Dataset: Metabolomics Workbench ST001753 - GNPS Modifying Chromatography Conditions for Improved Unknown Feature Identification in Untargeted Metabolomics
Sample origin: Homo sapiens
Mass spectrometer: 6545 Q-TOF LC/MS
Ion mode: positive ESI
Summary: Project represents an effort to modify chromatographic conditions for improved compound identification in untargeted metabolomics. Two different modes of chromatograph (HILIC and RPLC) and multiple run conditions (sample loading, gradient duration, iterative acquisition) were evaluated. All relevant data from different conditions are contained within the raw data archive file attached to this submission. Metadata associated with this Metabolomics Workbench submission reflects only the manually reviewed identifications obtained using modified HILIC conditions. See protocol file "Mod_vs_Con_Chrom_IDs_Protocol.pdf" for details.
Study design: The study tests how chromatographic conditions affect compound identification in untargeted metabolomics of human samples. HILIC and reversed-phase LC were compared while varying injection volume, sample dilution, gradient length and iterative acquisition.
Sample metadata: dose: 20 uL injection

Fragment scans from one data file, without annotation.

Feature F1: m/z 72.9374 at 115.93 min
41.0386 9
42.0351 5
43.0186 8
44.0125 3
44.0496 7
45.0341 13
55.0165 5
55.9346 70
72.9371 100

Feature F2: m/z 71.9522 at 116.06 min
40.1754 1
42.0344 10
42.1377 1
43.0543 9
44.0490 5
55.9339 8
55.9581 19
55.9858 1
57.0604 1
71.9521 100

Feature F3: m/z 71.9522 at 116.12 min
40.2127 2
42.0337 10
44.0496 7
55.9353 8
55.9569 10
56.0490 9
57.0581 13
57.0788 1
71.9515 100

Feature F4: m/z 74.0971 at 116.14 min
44.0499 38
45.0575 5
46.0655 100
74.0965 23

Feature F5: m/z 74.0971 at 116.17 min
44.0498 32
45.0576 4
46.0653 100
74.0965 23

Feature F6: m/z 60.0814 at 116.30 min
43.0186 6
44.0500 100
45.0577 33
60.0815 15

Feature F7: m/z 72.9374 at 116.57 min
45.0340 16
55.9346 100
72.9369 95

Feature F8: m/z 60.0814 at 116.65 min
43.0178 12
44.0500 100
45.0576 28
60.0815 17

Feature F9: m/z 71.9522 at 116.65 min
42.0349 4
42.1837 2
43.0288 3
44.0480 11
45.0513 4
55.0548 6
55.9349 19
55.9571 9
56.0488 5
71.9518 100

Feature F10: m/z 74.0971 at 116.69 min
44.0499 30
45.0576 5
46.0656 100
74.0963 20

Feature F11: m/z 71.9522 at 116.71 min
40.4810 2
42.0342 7
44.0140 6
44.0496 22
55.0188 2
55.9361 1
55.9566 17
56.1731 1
57.0572 16
71.9522 100

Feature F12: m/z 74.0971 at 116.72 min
44.0498 27
45.0577 5
46.0655 100
74.0966 17

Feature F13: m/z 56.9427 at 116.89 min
54.9356 10
56.9419 100

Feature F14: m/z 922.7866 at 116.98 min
46.0656 100
922.7812 7

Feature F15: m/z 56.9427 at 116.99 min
55.9347 100
55.9700 1
56.0275 2
56.0496 19
56.9421 32
56.9648 16

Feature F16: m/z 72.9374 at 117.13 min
41.0380 5
43.0187 10
45.0341 12
55.9346 48
56.0512 3
72.9370 100

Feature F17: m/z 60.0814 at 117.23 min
43.0177 8
43.0291 6
44.0500 100
45.0576 25
60.0803 15

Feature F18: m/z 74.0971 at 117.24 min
44.0500 33
45.0578 6
46.0656 100
74.0966 17

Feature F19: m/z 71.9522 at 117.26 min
40.3367 2
42.0331 5
44.0502 21
44.1956 4
55.9341 9
55.9563 34
56.0500 4
71.9516 100

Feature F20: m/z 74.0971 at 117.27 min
44.0500 39
46.0656 100
74.0968 23

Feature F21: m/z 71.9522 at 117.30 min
42.0333 8
43.9529 5
44.0503 18
55.9347 9
55.9575 18
56.0487 2
57.0560 2
71.9519 100

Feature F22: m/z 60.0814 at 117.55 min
43.0185 12
44.0502 100
45.0577 30
60.0807 20

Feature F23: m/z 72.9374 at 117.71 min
42.0345 4
45.0337 18
55.0544 3
55.9347 85
72.9367 100

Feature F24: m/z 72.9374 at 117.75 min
43.0176 5
44.0501 8
45.0336 18
55.0544 5
55.9344 100
56.0494 5
72.9369 94

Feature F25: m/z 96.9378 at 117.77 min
43.0174 45
55.0555 45
55.9452 100
56.9928 15
68.9814 26

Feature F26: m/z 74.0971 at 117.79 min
44.0500 24
45.0577 4
46.0656 100
74.0966 20

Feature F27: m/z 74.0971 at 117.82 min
44.0501 34
45.0577 5
46.0655 100
74.0965 21

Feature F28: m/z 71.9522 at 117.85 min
40.1726 4
42.0340 13
44.0500 8
53.0363 4
55.9336 8
55.9573 23
57.0576 13
70.0648 8
71.9516 100

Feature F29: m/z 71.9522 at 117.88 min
42.0341 53
44.0494 27
55.9344 10
55.9575 4
71.9515 100

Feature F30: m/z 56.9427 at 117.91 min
55.9344 100
55.9949 1
56.0246 1
56.0495 7
56.2017 2
56.3465 1
56.6280 1
56.9422 42
56.9650 13

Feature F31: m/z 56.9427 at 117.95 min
55.9343 100
56.0497 14
56.0763 1
56.9412 30
56.9652 21
57.0522 1

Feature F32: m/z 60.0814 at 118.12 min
44.0500 100
45.0580 21
60.0815 17

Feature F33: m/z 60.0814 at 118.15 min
44.0498 100
45.0575 31
60.0811 19

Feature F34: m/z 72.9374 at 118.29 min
41.0386 7
43.0190 8
45.0340 19
45.0531 5
55.9345 100
72.9368 86

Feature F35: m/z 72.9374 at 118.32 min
41.0396 2
42.0338 6
43.0166 2
44.0495 16
45.0336 21
45.0570 4
55.9344 52
58.0417 4
72.9369 100

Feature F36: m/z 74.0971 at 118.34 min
44.0499 33
45.0576 7
46.0654 100
74.0964 17

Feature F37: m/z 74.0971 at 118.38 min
44.0499 27
46.0654 100
74.0967 15

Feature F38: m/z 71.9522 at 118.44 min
40.0367 2
40.0918 1
42.0345 23
44.0496 16
55.0182 7
55.9572 8
56.0503 6
58.0632 2
71.9516 100

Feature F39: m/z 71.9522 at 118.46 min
40.0741 2
42.0339 7
44.0496 34
55.9341 10
55.9569 21
56.9646 3
57.0575 3
70.2927 2
71.9523 100

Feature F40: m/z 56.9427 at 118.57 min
41.0272 15
41.0385 22
56.9418 100

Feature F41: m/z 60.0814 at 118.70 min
43.0181 8
44.0500 100
45.0576 24
60.0807 21

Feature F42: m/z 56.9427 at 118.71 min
55.9344 100
55.9663 1
56.0500 5
56.9409 24
56.9656 12
56.9874 1
57.0127 1

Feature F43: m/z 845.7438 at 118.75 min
261.2209 28
546.4568 22
548.4767 25
549.4862 54
550.4896 100
572.4750 47
574.4896 53
600.5051 29
828.7122 23
845.7406 65

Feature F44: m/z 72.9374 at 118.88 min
41.0388 8
42.0342 4
44.0137 4
45.0343 19
55.9348 96
72.9370 100

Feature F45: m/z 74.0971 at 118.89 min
44.0500 26
46.0656 100
74.0967 17

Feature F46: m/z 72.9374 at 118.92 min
43.0176 5
44.0496 12
45.0331 12
55.9345 100
72.9370 71

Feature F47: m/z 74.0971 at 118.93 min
44.0500 28
45.0577 6
46.0655 100
74.0966 24

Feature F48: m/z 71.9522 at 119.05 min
42.0341 41
43.0169 3
44.0501 36
55.9342 16
55.9575 15
56.0499 35
57.0572 14
70.0639 5
71.9520 100

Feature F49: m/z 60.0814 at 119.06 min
43.0189 12
44.0502 100
45.0578 25
60.0814 20

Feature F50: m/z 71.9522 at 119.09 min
41.0382 6
42.0347 5
44.0500 24
55.9336 1
55.9572 24
55.9803 1
56.0490 6
57.1469 1
71.9521 100

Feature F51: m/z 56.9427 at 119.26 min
55.9347 100
56.0504 7
56.9422 27
56.9646 17
56.9998 1
57.0523 1

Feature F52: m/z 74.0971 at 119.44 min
44.0499 35
45.0576 5
46.0655 100
74.0965 19

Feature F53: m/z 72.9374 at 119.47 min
45.0343 18
55.9346 100
72.9370 78

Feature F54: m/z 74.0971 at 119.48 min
44.0500 24
45.0580 5
46.0656 100
74.0966 19

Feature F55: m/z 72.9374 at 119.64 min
45.0340 21
46.0664 4
55.9347 100
72.9372 87

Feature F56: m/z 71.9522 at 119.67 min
42.0340 14
44.0498 34
55.9345 27
55.9567 20
56.2696 2
71.9512 100

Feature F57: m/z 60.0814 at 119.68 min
43.0181 6
44.0500 100
45.0578 28
60.0815 18

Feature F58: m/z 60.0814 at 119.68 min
43.0185 5
44.0500 100
45.0578 38
60.0813 20

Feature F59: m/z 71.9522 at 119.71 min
42.0350 16
55.0173 3
55.9338 8
55.9568 26
56.0497 9
56.2283 4
56.9344 5
57.0576 2
70.0665 7
71.9522 100

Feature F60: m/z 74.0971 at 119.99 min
44.0500 33
45.0578 6
46.0656 100
74.0969 24

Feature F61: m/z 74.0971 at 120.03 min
44.0500 25
46.0655 100
74.0964 18

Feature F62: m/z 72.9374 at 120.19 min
44.0489 6
45.0339 26
55.9345 100
72.9369 96

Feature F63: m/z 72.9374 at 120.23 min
43.0181 6
45.0337 32
54.9475 5
55.9346 90
72.9366 100

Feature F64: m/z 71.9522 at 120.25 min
42.0335 10
44.0496 5
55.0530 4
55.9351 9
55.9574 33
57.0566 2
71.9516 100

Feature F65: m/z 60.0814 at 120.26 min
43.0177 10
44.0500 100
45.0575 24
60.0808 13

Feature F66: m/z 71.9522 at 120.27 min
44.0493 43
55.9318 8
55.9569 24
56.9326 5
70.0649 6
71.9514 100

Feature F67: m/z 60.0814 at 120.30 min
42.0340 4
43.0180 10
44.0502 100
45.0579 35
60.0809 11

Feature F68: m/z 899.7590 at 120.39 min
46.0654 100

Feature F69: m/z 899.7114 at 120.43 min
46.0655 84
47.0687 4
899.7078 100

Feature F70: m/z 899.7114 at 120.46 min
46.0654 84
899.7078 100

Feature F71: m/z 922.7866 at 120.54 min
46.0655 100
922.7834 6

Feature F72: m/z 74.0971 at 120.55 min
44.0500 24
45.0575 5
46.0655 100
74.0963 16

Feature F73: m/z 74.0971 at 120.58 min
44.0500 29
46.0656 100
74.0963 21

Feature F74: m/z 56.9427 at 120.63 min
41.0392 14
56.9422 100

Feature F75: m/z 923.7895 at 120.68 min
46.0653 100
47.0696 11
923.7843 7

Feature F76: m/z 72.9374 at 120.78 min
41.0384 8
43.0175 4
45.0341 12
55.9345 91
70.0646 4
72.9373 100

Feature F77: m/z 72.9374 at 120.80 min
42.0345 7
44.0129 4
44.0494 5
44.9969 5
45.0342 16
45.0528 4
55.9347 87
72.9371 100

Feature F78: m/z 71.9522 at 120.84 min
41.0380 3
42.0348 3
43.0411 2
44.0503 35
55.9348 34
55.9580 26
56.0512 16
57.0578 11
70.0639 12
71.9516 100

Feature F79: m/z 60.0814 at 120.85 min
43.0187 8
43.0271 5
44.0501 100
45.0576 47
60.0808 17

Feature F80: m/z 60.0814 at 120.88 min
43.0178 7
44.0501 100
45.0577 26
60.0807 15

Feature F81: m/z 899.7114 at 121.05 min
46.0654 83
47.0693 5
899.7081 100

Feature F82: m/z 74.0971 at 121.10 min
44.0501 33
46.0655 100
74.0967 21

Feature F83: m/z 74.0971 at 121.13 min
44.0499 31
45.0576 7
46.0655 100
74.0964 22

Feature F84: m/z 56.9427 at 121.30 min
55.9346 100
55.9677 1
56.0488 4
56.9416 32
56.9656 14
57.0518 3

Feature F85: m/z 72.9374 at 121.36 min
43.0175 6
44.0493 11
45.0341 9
55.9346 100
72.9370 94

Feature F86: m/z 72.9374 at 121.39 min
41.0396 11
45.0340 20
55.9347 68
56.0579 6
57.0575 5
72.9370 100

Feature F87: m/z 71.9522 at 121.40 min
42.0341 30
44.0501 51
54.0328 6
54.7472 12
55.9348 30
55.9571 24
56.0486 6
57.0583 9
70.0650 12
71.9521 100

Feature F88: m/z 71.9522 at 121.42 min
40.0038 2
42.0327 2
44.0504 26
55.9319 2
55.9567 25
56.0495 7
57.0572 7
71.9516 100

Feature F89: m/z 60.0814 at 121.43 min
43.0175 6
44.0499 100
45.0578 51
60.0804 27

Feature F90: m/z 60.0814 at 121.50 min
43.0178 6
44.0500 100
45.0577 39
60.0812 22

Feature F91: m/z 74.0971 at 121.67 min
44.0500 26
45.0578 5
46.0656 100
74.0965 11

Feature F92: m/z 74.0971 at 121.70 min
44.0499 27
45.0580 14
46.0655 100
74.0966 13

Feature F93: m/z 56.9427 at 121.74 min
41.0390 3
56.9421 100

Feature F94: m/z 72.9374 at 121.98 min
43.0175 5
44.0504 12
44.9912 3
45.0338 18
55.9345 76
56.0491 4
72.9374 100

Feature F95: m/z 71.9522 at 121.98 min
40.1072 2
42.0361 13
44.0498 12
55.0543 9
55.9345 37
55.9563 9
56.9653 12
60.2291 2
71.9519 100

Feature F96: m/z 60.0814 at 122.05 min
43.0179 12
44.0501 100
45.0578 25
60.0810 19

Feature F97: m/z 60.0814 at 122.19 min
43.0188 6
44.0500 100
45.0576 27
60.0813 25

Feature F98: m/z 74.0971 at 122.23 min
44.0500 31
46.0657 100
74.0966 24

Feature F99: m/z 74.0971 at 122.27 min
44.0499 35
46.0656 100
74.0966 21

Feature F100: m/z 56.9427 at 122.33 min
54.0414 14
56.9421 100

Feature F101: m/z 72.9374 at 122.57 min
43.0553 5
45.0340 27
55.9345 96
72.9371 100

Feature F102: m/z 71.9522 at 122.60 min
40.0920 3
42.0324 8
44.0225 9
44.0496 20
55.9338 11
55.9567 7
56.0483 6
57.0574 13
70.0636 4
71.9513 100

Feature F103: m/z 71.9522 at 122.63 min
44.0494 59
44.0744 2
55.9356 3
55.9575 17
57.0566 9
71.9517 100

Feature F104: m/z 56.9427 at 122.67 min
55.9345 100
56.0501 8
56.9412 27
56.9643 21
57.0533 9

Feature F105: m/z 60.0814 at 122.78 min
44.0500 100
45.0576 27
60.0811 25

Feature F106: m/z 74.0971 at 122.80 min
44.0501 45
45.0577 4
46.0655 100
74.0964 20

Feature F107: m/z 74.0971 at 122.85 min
44.0500 25
45.0579 6
46.0656 100
74.0962 14

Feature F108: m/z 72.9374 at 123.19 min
43.0178 2
45.0338 16
55.9347 45
72.9369 100

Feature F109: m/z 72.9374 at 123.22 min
41.0390 17
42.0340 6
43.0365 4
44.0503 4
44.9975 5
45.0336 9
55.9347 86
72.9372 100

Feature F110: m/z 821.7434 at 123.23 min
263.2356 8
522.4603 8
523.4709 52
524.4737 100
547.4702 34
548.4741 80
549.4816 8
575.5031 22
576.5054 65
821.7411 32

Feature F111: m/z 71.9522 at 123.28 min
40.1161 2
42.0337 8
44.0498 22
55.9337 7
55.9577 12
56.0490 3
57.0580 6
58.0637 4
70.0652 9
71.9518 100

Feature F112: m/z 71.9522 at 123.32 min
40.1755 2
41.0398 3
42.0344 16
44.0494 12
54.9371 6
55.9342 10
55.9572 17
71.9518 100

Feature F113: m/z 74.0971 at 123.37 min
44.0501 36
45.0580 5
46.0656 100
74.0967 19

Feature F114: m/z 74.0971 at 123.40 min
44.0501 29
46.0657 100
74.0965 17

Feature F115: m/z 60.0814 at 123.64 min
43.0179 5
44.0501 100
45.0577 34
60.0809 19

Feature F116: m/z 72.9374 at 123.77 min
43.0356 4
45.0338 24
55.9345 100
71.0689 6
72.9376 86

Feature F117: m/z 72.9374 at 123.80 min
43.0183 4
44.0130 5
45.0341 35
46.0670 6
55.9345 91
72.9369 100

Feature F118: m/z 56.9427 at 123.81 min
55.9347 100
56.0195 1
56.0507 10
56.0794 1
56.9422 29
56.9643 13
57.2759 1
